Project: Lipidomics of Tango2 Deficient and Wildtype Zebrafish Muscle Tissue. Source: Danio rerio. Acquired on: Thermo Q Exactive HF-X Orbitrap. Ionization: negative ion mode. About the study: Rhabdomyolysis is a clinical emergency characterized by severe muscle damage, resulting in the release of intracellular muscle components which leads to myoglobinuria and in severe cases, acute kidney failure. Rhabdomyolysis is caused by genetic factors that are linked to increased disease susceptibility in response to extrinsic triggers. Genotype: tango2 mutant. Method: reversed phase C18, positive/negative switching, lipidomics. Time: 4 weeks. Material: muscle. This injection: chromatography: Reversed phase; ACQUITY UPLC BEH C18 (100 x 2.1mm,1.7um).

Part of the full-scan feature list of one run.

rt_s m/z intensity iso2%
394 564.3983 9.3e5 -
394 467.4116 8.7e5 -
394 821.5644 7.6e5 -
394 461.0031 2.7e5 -
394 592.2785 2.2e5 -
395 471.0249 3.7e5 -
395 507.4432 3.3e5 -
395 862.5253 3.1e5 -
395 813.0735 2.8e5 -
397 203.8318 2.7e5 -
397 245.0795 2.6e5 -
397 204.9892 2.4e5 -
397 763.6094 2.1e5 -
398 366.2208 8.0e5 -
398 538.4131 7.2e5 -
398 319.8172 3.6e5 -
398 305.0026 2.2e5 -
400 699.2557 7.1e5 99
400 479.3213 4.8e5 -
400 732.4647 4.1e5 -
400 653.4664 3.0e5 -
400 411.3488 2.8e5 -
400 906.1908 2.7e5 -
400 264.9907 2.7e5 -
400 861.6024 2.2e5 -
400 539.0320 2.1e5 -
401 792.4854 8.1e5 -
401 435.0877 2.5e5 -
402 851.4757 7.0e5 -
402 218.9023 3.4e5 -
402 796.0849 2.9e5 -
404 458.1039 8.1e5 -
404 227.7955 2.7e5 -
404 297.2436 2.4e5 -
405 456.1070 8.2e5 -
405 491.3210 5.0e5 -
405 919.1686 2.4e5 -
407 863.5480 7.4e5 -
407 460.1009 2.7e5 -
407 561.3814 2.2e5 -
408 818.5007 1.6e6 13
408 758.4784 8.1e5 -
408 248.9959 2.2e5 -
410 218.8964 7.1e5 -
411 455.4114 7.2e5 -
411 344.9965 2.4e5 -
411 257.0028 2.2e5 -
412 527.3967 2.5e6 -
412 809.5640 5.4e5 -
412 523.4742 4.0e5 -
412 652.2627 3.3e5 -
412 839.4900 2.6e5 -
412 1007.2620 2.3e5 -
414 763.4578 8.0e5 -
414 690.2369 3.2e5 -
414 704.4320 2.9e5 -
415 901.4919 3.1e5 -
417 921.4926 5.2e5 -
418 862.5282 2.8e5 -
418 1566.9691 2.5e5 -
420 591.3916 4.7e5 -
420 465.2071 3.8e5 -
420 669.0527 3.0e5 -
420 235.9260 2.3e5 -
421 456.1068 1.2e6 84
423 734.4782 5.7e5 -
423 793.5319 4.9e5 -
423 460.1002 3.9e5 -
424 493.3370 2.8e6 -
424 794.5005 1.2e6 -
424 815.4898 8.2e5 -
425 877.4897 2.0e6 21
427 863.5068 6.7e5 -
427 441.3378 6.3e5 -
427 760.4954 4.5e5 -
427 263.8895 3.3e5 -
427 906.1894 2.6e5 -
428 683.4750 8.2e5 -
428 206.9726 2.9e5 -
430 299.8661 2.3e5 -
431 218.9004 4.2e5 -
431 387.0249 3.2e5 -
431 768.4855 3.0e5 -
433 844.5164 3.0e6 17
433 784.4948 1.3e6 -
433 862.6329 7.0e5 -
433 851.1065 3.5e5 -
433 837.0927 3.1e5 -
433 922.4966 2.8e5 -
433 521.0221 2.4e5 -
433 323.0126 2.2e5 -
434 261.8925 4.3e5 -
434 434.0263 2.5e5 -
435 266.9867 2.5e5 -
435 344.9966 2.2e5 -
435 254.9867 2.2e5 -
437 960.4298 6.0e5 -
437 225.7984 3.3e5 -
437 215.8683 3.0e5 -
437 353.0038 2.2e5 -
438 628.2721 1.1e6 -
438 626.2752 7.8e5 -
438 609.0345 5.0e5 -
438 864.5393 4.3e5 -
438 628.0436 4.1e5 -
438 405.0159 3.0e5 -
438 436.0280 2.5e5 -
438 228.9895 2.1e5 -
439 789.4744 1.4e6 -
439 933.4916 1.1e6 -
439 494.1069 1.0e6 -
439 990.3727 7.8e5 -
439 917.5209 6.8e5 -
439 205.8396 6.5e5 -
439 964.4262 5.7e5 -
439 506.1154 5.4e5 -
439 796.5522 3.8e5 -
441 442.1115 1.7e6 -
441 402.1645 1.6e6 42
441 219.8919 1.3e6 -
441 841.5067 1.2e6 -
441 221.8887 1.2e6 -
441 492.1104 1.1e6 -
441 927.5075 1.1e6 -
441 822.3589 6.9e5 -
441 468.1875 6.2e5 -
441 955.3976 5.9e5 -
441 954.3953 5.0e5 -
441 504.1187 4.9e5 -
441 231.0638 4.7e5 -
441 992.3716 4.7e5 -
441 223.8859 4.6e5 -
441 377.0864 3.8e5 -
441 428.1378 3.2e5 -
441 882.5446 2.9e5 -
441 501.0160 2.8e5 -
441 469.2848 2.6e5 -
441 488.1868 2.5e5 -
441 279.0059 2.4e5 -
442 325.1851 2.5e6 -
442 339.2007 2.0e6 -
442 823.5804 1.8e6 -
442 710.4787 1.2e6 -
442 337.2059 1.1e6 -
442 321.2111 1.0e6 -
442 1573.0834 9.2e5 -
442 381.2321 8.9e5 -
442 715.6155 8.4e5 -
442 454.1355 8.1e5 -
442 297.1531 8.0e5 -
442 860.5706 7.9e5 -
442 456.1327 7.1e5 -
442 441.2533 7.0e5 -
442 479.3574 6.9e5 -
442 474.1931 6.7e5 -
442 593.5171 6.3e5 -
442 409.1376 6.2e5 -
442 411.1353 6.2e5 -
442 1642.0290 5.9e5 -
442 465.3413 5.2e5 -
442 862.5807 4.7e5 -
442 551.4699 4.5e5 -
442 669.4954 4.1e5 -
442 725.6435 3.3e5 -
442 535.7940 3.1e5 -
442 395.0122 3.1e5 -
442 539.7877 2.2e5 -
444 309.1749 2.9e6 67
444 427.1548 2.7e6 -
444 426.1560 2.5e6 -
444 735.5841 2.5e6 39
444 423.1571 2.3e6 -
444 473.2837 2.2e6 -
444 481.4274 2.0e6 -
444 353.2012 1.9e6 -
444 590.4473 1.8e6 -
444 428.1561 1.8e6 -
444 461.1458 1.4e6 -
444 397.2275 1.3e6 -
444 425.1550 1.2e6 -
444 537.4905 1.1e6 -
444 457.1457 8.8e5 -
444 669.4617 7.7e5 -
444 539.4701 7.2e5 -
444 661.4413 6.9e5 -
444 470.1990 6.0e5 -
444 757.4679 5.5e5 -
444 826.5638 5.5e5 -
444 631.5086 5.1e5 -
444 619.5324 4.9e5 -
444 637.5440 4.7e5 -
444 649.5436 4.7e5 -
444 719.4727 4.6e5 -
444 481.0100 3.8e5 -
444 425.3642 3.4e5 -
444 507.4795 2.9e5 -
445 521.4587 1.5e6 -
445 459.1496 1.1e6 -
445 458.1458 1.1e6 -
445 218.8927 1.1e6 -
